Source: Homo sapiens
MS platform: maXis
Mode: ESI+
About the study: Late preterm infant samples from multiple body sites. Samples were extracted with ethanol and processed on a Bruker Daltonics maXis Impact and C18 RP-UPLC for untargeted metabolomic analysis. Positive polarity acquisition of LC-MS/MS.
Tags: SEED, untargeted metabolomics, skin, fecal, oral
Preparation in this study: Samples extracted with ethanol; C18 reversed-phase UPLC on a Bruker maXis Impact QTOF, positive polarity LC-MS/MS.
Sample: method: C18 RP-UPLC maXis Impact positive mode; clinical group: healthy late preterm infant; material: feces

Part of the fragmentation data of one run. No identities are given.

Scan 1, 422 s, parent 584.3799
85.1032 17
87.0465 16
89.0622 77
121.0673 44
133.0889 100
135.0843 13
144.0805 22
147.0837 30
149.1001 18
165.0947 20
166.0940 15
177.1162 50
247.2112 77
248.2139 14
291.2380 50
363.1859 16
407.2140 46
451.2411 48
452.2418 14
495.2669 36
559.3250 13
581.3445 23

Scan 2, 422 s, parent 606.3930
87.0470 14
89.0623 75
121.0671 50
124.0832 12
133.0887 100
144.0800 23
147.0829 23
149.0999 19
163.1150 13
165.0942 28
166.0942 13
177.1158 51
247.2106 67
248.2150 16
291.2387 49
292.2417 13
363.1863 17
407.2149 34
451.2394 36
495.2689 27
581.3398 20
603.3610 15

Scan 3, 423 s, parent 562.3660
85.1042 21
89.0622 90
121.0674 72
133.0892 100
144.0803 21
147.0838 37
149.0627 40
149.0996 24
163.0786 53
165.0943 28
177.1160 51
189.1163 22
227.1330 35
247.2115 90
291.2372 52
347.1170 20
363.1859 21
371.2511 23
407.2123 55
451.2397 51
452.2436 17
495.2685 31

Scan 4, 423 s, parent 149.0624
77.0405 18
95.0520 30
105.0373 100
106.0416 7
149.0633 15

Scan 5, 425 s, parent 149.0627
77.0399 12
95.0513 27
105.0368 100
106.0403 7
149.0628 13

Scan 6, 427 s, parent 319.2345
95.0910 9
105.0381 7
112.0322 28
121.0384 17
131.0063 43
149.0166 50
149.0643 15
150.0697 16
151.0703 13
167.0274 29
174.0788 12
185.0404 7
223.0553 30
229.0829 8
255.1018 17
267.1712 9
273.1113 27
277.1038 9
285.1824 39
303.1952 100
304.1998 14
319.2328 36

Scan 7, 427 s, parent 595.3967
89.0633 2
121.0687 2
133.0896 4
144.0816 1
147.0853 1
149.0637 2
163.0820 1
165.0964 1
177.1176 2
183.1439 1
247.2126 2
261.2320 1
279.2423 2
280.2468 1
291.2404 1
297.2522 1
495.2758 1
509.2876 1
592.3689 3
592.8704 2
593.3735 2
595.3995 100

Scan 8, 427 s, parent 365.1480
89.0643 16
107.0762 6
112.0333 10
123.1188 5
167.0263 6
217.1351 6
243.1052 8
303.1939 8
363.2579 6
365.1469 100

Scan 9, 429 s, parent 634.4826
87.0489 10
89.0650 48
121.0706 28
133.0924 100
147.0877 21
149.1047 11
165.0985 22
166.1009 11
177.1209 46
209.1275 18
221.1501 12
247.2168 73
248.2214 14
261.2339 18
291.2459 92
292.2501 27
335.2735 12
337.1201 35
491.3076 13
617.4536 25
618.4583 11
634.4813 27

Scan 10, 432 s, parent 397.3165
71.0907 7
85.0345 8
85.1049 4
89.0648 16
91.0603 7
93.0739 11
103.0592 5
105.0407 13
121.0714 100
122.0756 7
133.0923 13
135.0884 7
147.0884 12
163.0843 11
163.1195 6
165.0992 25
166.1021 5
247.2182 15
248.2236 4
271.1708 8
291.2479 7
397.3138 52

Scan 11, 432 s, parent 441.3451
71.0890 5
89.0650 20
91.0587 5
93.0747 6
119.0926 5
121.0716 50
122.0744 6
133.0938 22
135.0870 6
147.0888 13
149.0683 5
149.1044 7
165.0993 18
166.1043 5
177.1237 7
209.1299 6
247.2191 24
248.2206 4
291.2488 9
315.1946 7
438.2832 5
441.3428 100

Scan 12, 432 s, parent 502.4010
85.1065 25
89.0644 53
121.0711 86
133.0928 82
135.0871 13
142.0686 9
147.0890 38
149.1053 32
163.1206 19
165.0997 72
166.1000 9
177.1214 36
209.1272 28
247.2193 100
248.2210 24
291.2474 73
292.2493 15
315.1913 9
359.2268 50
415.2049 9
433.2211 16
485.3717 20

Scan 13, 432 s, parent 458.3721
89.0649 63
121.0707 100
133.0937 56
135.0873 16
147.0887 22
149.0665 11
149.1035 14
163.0836 13
163.1201 15
165.0995 83
177.1248 15
209.1283 27
247.2185 64
251.0698 21
271.1671 12
275.1256 11
291.2493 50
292.2487 11
315.1970 60
337.1811 21
341.1980 20
441.3491 11

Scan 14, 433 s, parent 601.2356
85.1053 1
89.0645 3
121.0711 2
133.0925 5
144.0842 1
163.0828 1
177.1208 2
233.0897 16
234.0947 2
261.1220 1
261.2341 2
305.2608 1
365.1533 1
381.1135 18
382.1183 5
421.1455 1
479.1925 13
480.1941 4
481.1985 1
598.4206 1
599.3878 4
601.2357 100

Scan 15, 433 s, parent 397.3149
89.0641 18
91.0582 9
93.0763 15
105.0744 8
119.0914 13
121.0712 76
123.0157 10
131.0073 21
133.0933 14
141.0247 12
147.0876 10
149.0187 17
165.1001 32
167.0313 15
169.0220 19
171.1017 31
208.1216 16
247.2205 21
248.2249 8
271.1683 9
341.1942 34
397.3135 100

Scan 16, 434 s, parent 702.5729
85.1057 8
89.0648 45
113.1383 8
127.1542 9
133.0927 100
134.0969 7
177.1211 54
208.1219 20
221.1504 13
261.2348 8
315.3021 8
359.2531 12
359.7579 10
365.1569 8
365.1881 12
396.2627 10
396.7650 21
397.2660 10
503.3330 9
685.5438 28
686.5465 8
702.5731 46

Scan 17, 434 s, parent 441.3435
85.1068 7
89.0651 10
93.0747 6
102.0729 2
107.0908 3
119.0922 3
121.0709 25
122.0727 3
133.0922 10
135.0882 4
147.0883 4
149.1038 3
163.1187 2
165.0994 8
177.1222 4
208.1222 4
209.1287 3
239.1582 4
247.2163 9
252.1808 5
291.2487 5
441.3424 100

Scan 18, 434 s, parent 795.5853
89.0652 1
133.0927 2
177.1221 1
399.2710 1
421.2821 1
421.7838 1
423.2210 2
792.5125 1
792.6364 1
793.5228 1
793.5660 1
795.5857 100

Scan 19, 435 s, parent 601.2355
89.0642 3
121.0694 1
133.0925 4
177.1216 2
233.0897 24
234.0933 3
261.1215 2
261.2358 2
365.1552 1
381.1133 30
382.1176 6
479.1927 14
480.1973 4
599.3866 2
601.2349 100

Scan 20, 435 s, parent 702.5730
71.0902 7
85.1069 11
89.0646 44
99.1217 6
113.1373 8
117.0978 8
127.1538 7
133.0925 100
134.0961 9
177.1211 55
208.1217 6
221.1491 21
265.1777 6
271.2773 6
315.3035 10
365.1565 6
365.1875 8
396.7650 5
503.3324 11
685.5462 32
686.5502 11
702.5724 50

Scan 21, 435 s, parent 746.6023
85.1061 10
89.0647 43
99.1225 7
113.1388 7
117.0962 7
127.1535 8
133.0925 100
134.0962 5
161.1256 6
175.1048 5
177.1207 61
178.1236 6
183.2194 6
221.1493 14
227.2499 5
265.1779 7
271.2763 8
315.3067 9
547.3603 6
729.5752 26
730.5785 10
746.6006 62

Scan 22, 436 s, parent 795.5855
133.0927 1
177.1213 1
792.6423 1
793.5638 1
795.5853 100

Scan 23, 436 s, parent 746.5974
85.1050 11
87.0485 6
89.0644 50
99.1215 5
113.1379 10
117.0963 8
127.1541 8
133.0918 100
134.0949 7
175.1041 6
177.1204 54
178.1229 6
183.2195 7
221.1484 13
227.2460 5
265.1767 6
271.2732 7
315.3025 9
547.3572 8
729.5701 24
730.5738 11
746.5983 64

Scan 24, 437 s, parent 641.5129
71.0897 10
85.1056 16
87.0484 6
89.0641 65
99.1213 6
113.1375 5
117.0953 5
121.0712 8
127.1528 5
133.0918 100
134.0953 5
149.0672 7
165.0998 5
175.1042 6
177.1202 46
178.1241 5
221.1475 13
227.2474 5
261.2310 12
305.2612 8
337.1183 5
639.4358 91

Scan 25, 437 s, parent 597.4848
85.1056 9
89.0641 34
133.0919 57
149.0668 8
163.0835 7
177.1200 25
221.1475 5
233.0881 9
381.1136 14
479.1925 4
595.4095 100

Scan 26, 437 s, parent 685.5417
71.0898 6
85.1045 10
87.0481 8
89.0642 57
99.1210 6
113.1378 5
117.0969 7
133.0919 100
134.0953 10
175.1039 4
177.1200 48
178.1248 6
183.2188 5
221.1481 15
263.1210 5
271.2756 5
315.3042 5
375.2713 5
503.3313 5
682.4656 5
683.4637 29
685.5421 5

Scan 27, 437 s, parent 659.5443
85.1058 10
89.0644 46
99.1222 5
113.1381 8
117.0965 6
127.1539 8
133.0920 100
134.0969 7
142.0933 6
154.0932 11
177.1203 54
183.2194 7
221.1482 13
227.2465 6
265.1776 5
271.2746 8
315.3035 8
459.3004 14
482.4070 5
641.5137 33
642.5208 11
659.5432 12

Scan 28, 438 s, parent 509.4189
85.1041 5
89.0625 15
133.0896 16
177.1172 7
507.3435 100

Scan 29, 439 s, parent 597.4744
71.0897 8
85.1045 16
87.0468 4
89.0627 58
117.0958 6
131.0734 4
133.0896 100
134.0926 7
177.1172 51
178.1193 5
183.2152 6
221.1449 7
318.2154 4
371.2378 6
384.2532 5
415.2678 6
583.4623 4
595.3969 41

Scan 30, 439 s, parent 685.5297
71.0893 5
85.1047 15
87.0473 10
89.0627 63
90.0653 5
99.1203 6
113.1352 6
117.0951 8
127.1511 8
133.0896 100
134.0936 6
175.1018 5
177.1166 51
178.1198 6
183.2146 5
221.1444 8
227.2440 8
271.2722 6
315.2988 5
355.2895 6
682.4365 6
683.4465 13

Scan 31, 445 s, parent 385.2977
89.0625 1
148.0584 1
161.0666 2
163.0304 1
181.0409 1
183.0807 1
189.0455 1
207.0538 3
225.0664 1
227.1087 1
233.0733 2
249.1192 1
251.0836 4
277.1002 3
278.1009 1
295.1155 1
296.1977 1
321.1259 2
362.2390 3
362.7428 1
365.1527 1
385.2979 100

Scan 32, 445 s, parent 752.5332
751.5298 100
752.5332 39

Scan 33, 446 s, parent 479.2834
89.0613 7
133.0877 11
137.0016 51
147.0222 5
177.1143 5
191.0128 16
193.0647 6
200.9967 12
219.0075 100
220.0114 8
237.0193 11
275.0719 9
293.0834 8
349.1452 7
477.3242 19

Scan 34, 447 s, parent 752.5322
751.5291 100
752.5331 38

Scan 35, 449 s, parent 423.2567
134.9859 13
152.9968 46
162.9812 36
180.9920 100
181.9954 4
199.0027 15
237.0555 4

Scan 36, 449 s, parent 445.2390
179.0703 11
259.0377 10
315.1008 12
333.1119 8
389.1756 17
443.3409 100
445.2392 37

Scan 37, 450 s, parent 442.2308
152.9966 11
162.9812 11
177.0311 17
179.0702 67
180.9920 42
199.0026 7
217.9762 14
230.1565 7
231.0410 7
246.0080 10
259.0375 55
274.0399 8
277.0475 11
287.1060 15
302.0726 8
315.1006 71
333.1118 47
343.1690 20
345.1840 8
371.1648 17
389.1757 100
390.1778 8

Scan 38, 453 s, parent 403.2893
107.0869 6
119.0863 8
131.0863 8
133.1027 10
143.0874 5
145.1026 9
147.1181 8
157.1031 5
159.1194 10
161.1340 5
169.1046 6
171.1183 7
173.1341 7
175.1496 5
185.1357 7
187.1504 7
199.1514 5
293.2294 8
311.2422 13
400.3169 100
401.3194 40
403.2891 7

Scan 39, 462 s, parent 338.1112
105.0341 42
183.0779 22
205.0900 17
207.0565 25
215.0305 24
321.1236 16
338.1098 100

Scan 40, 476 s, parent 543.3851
59.0522 16
89.0609 25
99.0821 28
117.0925 94
133.0876 50
147.1182 18
157.1092 17
175.1332 66
177.1141 25
233.1781 18
255.1593 31
313.1989 39
331.2125 49
337.1056 100
371.2498 21
389.2570 56
429.2749 14
430.2932 17
447.2968 62
487.3347 17
505.3383 53
541.3809 21

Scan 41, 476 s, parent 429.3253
69.0355 4
83.0516 4
111.0441 9
121.1020 6
125.0948 5
129.0563 14
147.0649 12
149.1345 4
151.0769 10
179.0732 7
225.0786 9
265.2547 11
411.3147 6
427.3423 100
429.3193 10

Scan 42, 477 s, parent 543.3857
87.0465 16
99.0804 24
117.0931 100
133.0872 38
157.1225 16
159.1193 15
175.1339 51
177.1143 14
233.0811 22
233.1738 17
255.1555 29
313.2001 42
331.2090 36
337.1084 98
359.2019 15
389.2527 64
429.2855 19
447.2934 67
505.3401 65
506.3340 17
541.3583 28
543.3782 22

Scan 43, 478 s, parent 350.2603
95.0873 5
105.0378 7
109.1022 5
112.0284 16
131.0032 20
147.1186 5
149.0136 37
159.1237 6
167.0251 20
223.0490 14
231.1422 10
295.1985 8
313.2072 50
314.2087 13
331.2179 100
332.2206 21

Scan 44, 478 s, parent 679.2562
231.1446 10
337.1076 50
338.1113 13
350.2614 54
350.7624 24
351.2645 7
353.2693 17
365.1381 100
366.1423 23
677.4875 31

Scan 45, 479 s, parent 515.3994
131.0027 6
167.0221 5
223.0530 11
231.1461 10
240.1496 8
313.2052 7
331.2157 16
350.2602 35
350.7640 10
387.2450 13
513.3196 6
513.3754 9
515.3941 100

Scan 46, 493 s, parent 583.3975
117.0911 1
175.1341 2
180.9917 5
216.9906 1
235.0026 4
236.0086 3
244.9882 2
262.9984 8
263.9981 4
264.9983 2
267.1678 1
313.2031 2
319.0582 1
371.2408 1
389.2547 2
447.2976 1
505.3380 2
563.3829 2
580.3859 2
580.8906 2
581.4068 1
583.3978 100

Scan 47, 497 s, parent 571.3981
97.0654 16
115.0765 100
133.0850 6
157.1284 7
173.1184 8
175.1359 7
231.1601 5
261.1129 27
309.0625 8
311.1840 21
329.2028 10
337.1070 49
365.1359 18
387.2400 21
388.2387 8
427.2701 9
445.2826 6
503.3183 10
569.3241 6
569.4054 35
571.4059 10

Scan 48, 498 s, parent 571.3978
87.0452 5
97.0671 11
115.0761 100
116.0777 14
117.0905 8
129.0202 8
157.1254 6
173.1173 14
175.0255 5
175.1320 7
231.1599 6
261.1118 18
311.1837 15
313.2023 7
329.1939 9
337.1078 31
365.1363 21
383.1977 6
387.2375 9
445.2774 6
519.2369 6
569.4001 36

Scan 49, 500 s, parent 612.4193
81.0318 1
99.0090 1
117.0927 2
175.1339 3
180.9899 1
267.1588 1
269.1346 1
315.0998 3
317.1761 2
337.1101 2
371.2387 1
389.1730 1
447.2895 1
505.3399 1
543.2413 1
563.3798 2
609.3405 3
609.4117 2
609.9058 2
610.3476 1
610.4077 2
612.4180 100

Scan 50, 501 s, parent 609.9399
99.0812 16
117.0919 100
133.0850 14
157.1169 13
175.1341 53
180.9900 28
186.1212 16
199.0014 13
215.1312 12
233.1773 27
245.1084 13
255.1564 20
331.2106 23
337.1021 15
389.2505 34
447.2924 27
505.3311 21
563.3805 13
607.4287 18
608.4020 16

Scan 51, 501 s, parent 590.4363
87.0441 32
99.0821 38
108.0868 24
115.0754 42
117.0922 100
137.1082 21
143.0307 23
157.1242 27
171.0308 15
175.1342 74
180.9914 40
189.0404 27
199.0961 17
227.0889 15
233.0961 17
233.1740 23
295.1530 21
323.1504 35
379.2124 74
397.2214 99
533.2521 54
587.3956 21

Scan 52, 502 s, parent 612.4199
99.0101 1
117.0918 4
143.0371 1
175.1351 2
179.0683 1
180.9907 3
233.1752 2
259.0323 1
269.1376 2
283.2646 1
313.1994 1
315.0963 3
371.2468 1
389.1728 1
389.2566 1
447.2983 1
505.3276 1
563.3809 1
609.3441 2
609.4075 3
609.9116 1
612.4196 100

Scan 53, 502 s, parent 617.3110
179.0684 12
259.0358 11
269.1380 22
275.0301 10
315.0988 30
331.0976 6
389.1705 8
393.9701 4
413.9816 6
455.9937 5
475.9986 7
477.9913 16
487.1753 5
515.2437 6
540.0092 35
543.2365 7
558.0198 9
561.2477 11
613.9232 12
614.4288 11
615.4185 5
617.3112 100

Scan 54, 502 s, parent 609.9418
99.0100 17
99.0819 35
117.0922 100
157.1212 23
175.1327 70
180.9891 21
186.1259 26
209.0575 23
215.1282 25
233.1768 46
313.1955 24
331.2167 16
337.1044 15
371.2444 27
389.2491 30
417.2388 26
429.2877 18
447.2998 31
505.3380 47
506.3442 17
563.3876 21
607.4096 18

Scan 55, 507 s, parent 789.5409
89.0609 1
133.0848 2
184.0737 4
309.2778 6
310.2868 5
311.2848 2
337.1041 5
365.1399 2
445.2338 6
475.3174 3
551.3220 2
786.5983 1
787.4413 2
787.9363 3
789.5392 100

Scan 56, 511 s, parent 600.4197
81.0320 8
97.0650 11
99.0818 11
115.0760 100
116.0795 7
117.0908 13
149.0604 11
156.0965 7
173.1168 6
231.1574 6
261.1104 10
311.1837 9
329.1961 16
365.1357 29
369.2260 7
387.2346 23
389.2531 7
427.2672 8
445.2753 12
503.3224 14
505.3392 6
561.3700 8

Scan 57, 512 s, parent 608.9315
115.0745 11
133.0877 5
309.2802 100
310.2834 20
337.1023 4
561.3622 5
605.4045 7
607.4102 4

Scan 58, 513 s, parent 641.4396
117.0907 3
157.1079 1
175.1343 2
233.1747 1
234.1785 1
291.2152 1
313.1982 1
325.1984 4
326.2049 1
331.2135 1
337.1058 3
447.2986 2
505.3363 1
563.3843 2
638.4211 1
638.9160 1
639.4028 1
639.4400 2
641.4396 100

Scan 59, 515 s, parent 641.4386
99.0817 1
117.0912 3
157.1047 1
175.1334 3
186.1231 1
233.1766 1
255.1578 1
297.2773 1
313.1990 1
325.1990 2
337.1068 1
389.2513 2
447.2934 2
448.3075 1
505.3408 1
563.3798 2
564.3875 1
621.4269 1
638.4301 1
638.9235 1
639.4273 1
641.4393 100

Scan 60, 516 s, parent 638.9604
115.0756 12
117.0915 100
157.1038 21
175.1333 62
186.1240 30
233.1769 40
255.1584 14
291.2184 10
297.2823 12
313.1986 27
325.1980 38
331.2113 15
337.1049 27
365.1330 10
371.2397 17
389.2505 64
447.2973 46
505.3394 36
563.3809 30
621.4179 24
622.4268 10
635.4200 9

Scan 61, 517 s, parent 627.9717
87.0464 16
99.0812 20
108.0869 20
115.0766 18
117.0912 100
157.1039 16
157.1226 24
175.1331 88
233.1748 28
255.1583 26
313.1994 36
331.2107 27
389.2514 55
447.2951 64
448.2945 15
487.3218 14
505.3369 63
506.3386 13
563.3782 47
564.3835 11
621.4218 42
622.4364 12

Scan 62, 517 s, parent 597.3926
87.0451 6
115.0752 3
445.2761 2
505.3344 3
545.3797 2
574.3882 6
574.8880 3
575.3875 4
595.3103 3
595.3760 3
597.3960 100

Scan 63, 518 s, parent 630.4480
87.0440 12
99.0812 12
108.0863 14
115.0755 18
117.0917 100
157.1051 15
157.1232 16
175.1336 58
233.1763 32
255.1547 11
291.2195 14
313.1987 21
331.2093 27
389.2524 60
390.2543 14
447.2930 75
448.2986 12
505.3398 40
506.3420 14
563.3771 38
621.4221 35
622.4295 16
